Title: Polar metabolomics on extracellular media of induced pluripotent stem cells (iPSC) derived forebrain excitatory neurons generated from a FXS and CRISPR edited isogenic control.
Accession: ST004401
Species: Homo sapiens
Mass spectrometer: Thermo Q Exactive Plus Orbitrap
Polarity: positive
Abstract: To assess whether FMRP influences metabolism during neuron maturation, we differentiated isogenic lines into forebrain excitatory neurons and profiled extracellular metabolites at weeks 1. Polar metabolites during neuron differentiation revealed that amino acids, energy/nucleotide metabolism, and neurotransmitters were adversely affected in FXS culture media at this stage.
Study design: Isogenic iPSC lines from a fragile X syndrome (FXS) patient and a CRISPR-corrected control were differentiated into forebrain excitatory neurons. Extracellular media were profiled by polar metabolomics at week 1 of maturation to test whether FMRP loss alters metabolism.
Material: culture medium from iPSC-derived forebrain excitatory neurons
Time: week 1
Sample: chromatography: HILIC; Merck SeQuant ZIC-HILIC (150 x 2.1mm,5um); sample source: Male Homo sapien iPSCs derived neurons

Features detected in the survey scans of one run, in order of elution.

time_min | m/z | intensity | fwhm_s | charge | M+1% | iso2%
11.93 | 106.053 | 2.7e4 | 35 | - | - | -
11.93 | 128.144 | 2.5e4 | 39 | - | - | -
11.95 | 104.071 | 3.7e5 | 13 | - | - | -
11.95 | 201.973 | 4.8e4 | 77 | - | - | -
11.95 | 116.002 | 2.8e4 | 71 | - | - | -
11.95 | 117.139 | 2.1e4 | 20 | - | - | -
11.98 | 118.082 | 8.6e4 | 33 | - | - | -
11.98 | 197.008 | 8.0e4 | 77 | - | - | -
11.98 | 167.090 | 2.9e4 | 74 | - | - | -
11.98 | 212.986 | 2.8e4 | 31 | - | - | -
11.98 | 228.123 | 2.2e4 | 7 | - | - | -
11.98 | 136.112 | 2.0e4 | 10 | - | - | -
11.98 | 212.165 | 1.9e4 | 10 | - | - | -
12.00 | 187.108 | 3.1e4 | 68 | - | - | -
12.00 | 241.180 | 3.1e4 | 61 | - | - | -
12.00 | 85.051 | 2.0e4 | 12 | - | - | -
12.00 | 240.171 | 2.0e4 | 16 | - | - | -
12.02 | 120.972 | 9.2e4 | 76 | - | - | -
12.02 | 136.950 | 8.9e4 | 76 | - | - | -
12.02 | 211.952 | 3.1e4 | 51 | - | - | -
12.02 | 219.989 | 2.8e4 | 73 | - | - | -
12.02 | 105.074 | 2.5e4 | 28 | - | - | -
12.02 | 324.217 | 2.5e4 | 23 | - | - | -
12.05 | 186.912 | 4.6e4 | 64 | - | - | -
12.05 | 174.112 | 2.7e4 | 55 | - | - | -
12.05 | 285.181 | 2.5e4 | 19 | - | - | -
12.05 | 160.116 | 2.5e4 | 32 | - | - | -
12.05 | 130.098 | 2.1e4 | 22 | - | - | -
12.05 | 162.076 | 1.7e4 | 17 | - | - | -
12.07 | 173.165 | 3.0e4 | 130 | - | - | -
12.07 | 123.081 | 2.5e4 | 38 | - | - | -
12.07 | 192.102 | 2.5e4 | 57 | - | - | -
12.07 | 113.060 | 2.0e4 | 9 | - | - | -
12.07 | 194.129 | 2.0e4 | 10 | - | - | -
12.10 | 217.950 | 6.1e4 | 77 | - | - | -
12.10 | 212.105 | 3.8e4 | 12 | - | - | -
12.10 | 188.941 | 2.2e4 | 15 | - | - | -
12.12 | 194.940 | 2.5e4 | 20 | - | - | -
12.15 | 220.920 | 4.6e4 | 70 | - | - | -
12.15 | 105.070 | 3.0e4 | 35 | - | - | -
12.15 | 120.056 | 2.5e4 | 6 | - | - | -
12.15 | 118.099 | 2.4e4 | 58 | - | - | -
12.15 | 326.280 | 2.2e4 | 25 | - | - | -
12.15 | 124.004 | 2.2e4 | 9 | - | - | -
12.15 | 290.269 | 2.1e4 | 20 | - | - | -
12.15 | 142.098 | 2.0e4 | 16 | - | - | -
12.15 | 184.133 | 1.7e4 | 16 | - | - | -
12.17 | 223.955 | 4.4e4 | 76 | - | - | -
12.17 | 236.897 | 4.3e4 | 76 | - | - | -
12.17 | 160.097 | 3.2e4 | 67 | - | - | -
12.17 | 121.084 | 2.8e4 | 55 | - | - | -
12.17 | 283.165 | 2.7e4 | 46 | - | - | -
12.17 | 164.107 | 2.5e4 | 30 | - | - | -
12.17 | 103.055 | 2.4e4 | 12 | - | - | -
12.17 | 112.059 | 2.1e4 | 19 | - | - | -
12.19 | 131.086 | 4.4e5 | 328 | - | - | -
12.19 | 104.071 | 3.7e5 | 9 | - | - | -
12.19 | 417.377 | 3.9e4 | 131 | - | - | -
12.19 | 147.076 | 2.9e4 | 16 | - | - | -
12.19 | 81.070 | 2.3e4 | 20 | - | - | -
12.19 | 234.149 | 2.0e4 | 9 | - | - | -
12.19 | 170.129 | 1.9e4 | 13 | - | - | -
12.22 | 234.918 | 4.5e4 | 77 | - | - | -
12.22 | 118.069 | 2.5e4 | 10 | - | - | -
12.22 | 107.049 | 2.4e4 | 16 | - | - | -
12.22 | 167.081 | 2.4e4 | 30 | - | - | -
12.22 | 209.033 | 2.3e4 | 15 | - | - | -
12.22 | 118.045 | 1.8e4 | 15 | - | - | -
12.24 | 195.974 | 7.1e4 | 79 | - | - | -
12.24 | 218.984 | 6.7e4 | 77 | - | - | -
12.24 | 155.982 | 6.0e4 | 83 | - | - | -
12.24 | 260.912 | 3.9e4 | 71 | - | - | -
12.24 | 212.033 | 3.8e4 | 77 | - | - | -
12.24 | 222.920 | 3.7e4 | 73 | - | - | -
12.24 | 291.068 | 2.7e4 | 23 | - | - | -
12.24 | 94.046 | 2.5e4 | 10 | - | - | -
12.24 | 292.908 | 2.1e4 | 20 | - | - | -
12.24 | 126.103 | 1.8e4 | 10 | - | - | -
12.27 | 122.007 | 1.2e5 | 80 | - | - | -
12.27 | 96.958 | 8.1e4 | 80 | - | - | -
12.27 | 226.936 | 5.2e4 | 60 | - | - | -
12.27 | 280.162 | 3.1e4 | 122 | - | - | -
12.27 | 170.925 | 2.4e4 | 25 | - | - | -
12.27 | 154.948 | 2.3e4 | 10 | - | - | -
12.27 | 116.962 | 2.2e4 | 7 | - | - | -
12.27 | 113.110 | 1.8e4 | 12 | - | - | -
12.29 | 181.031 | 4.6e4 | 80 | - | - | -
12.29 | 261.946 | 2.0e4 | 9 | - | - | -
12.29 | 200.201 | 1.9e4 | 13 | - | - | -
12.32 | 95.086 | 3.8e4 | 127 | - | - | -
12.32 | 154.053 | 2.1e4 | 7 | - | - | -
12.32 | 168.077 | 1.9e4 | 9 | - | - | -
12.34 | 186.944 | 1.2e5 | 76 | - | - | -
12.34 | 257.148 | 2.8e4 | 80 | - | - | -
12.34 | 186.149 | 2.7e4 | 20 | - | - | -
12.34 | 137.107 | 2.5e4 | 30 | - | - | -
12.36 | 148.087 | 2.5e4 | 20 | - | - | -
12.36 | 211.952 | 2.3e4 | 9 | - | - | -
12.39 | 160.133 | 2.2e4 | 15 | - | - | -
12.39 | 160.076 | 1.7e4 | 13 | - | - | -
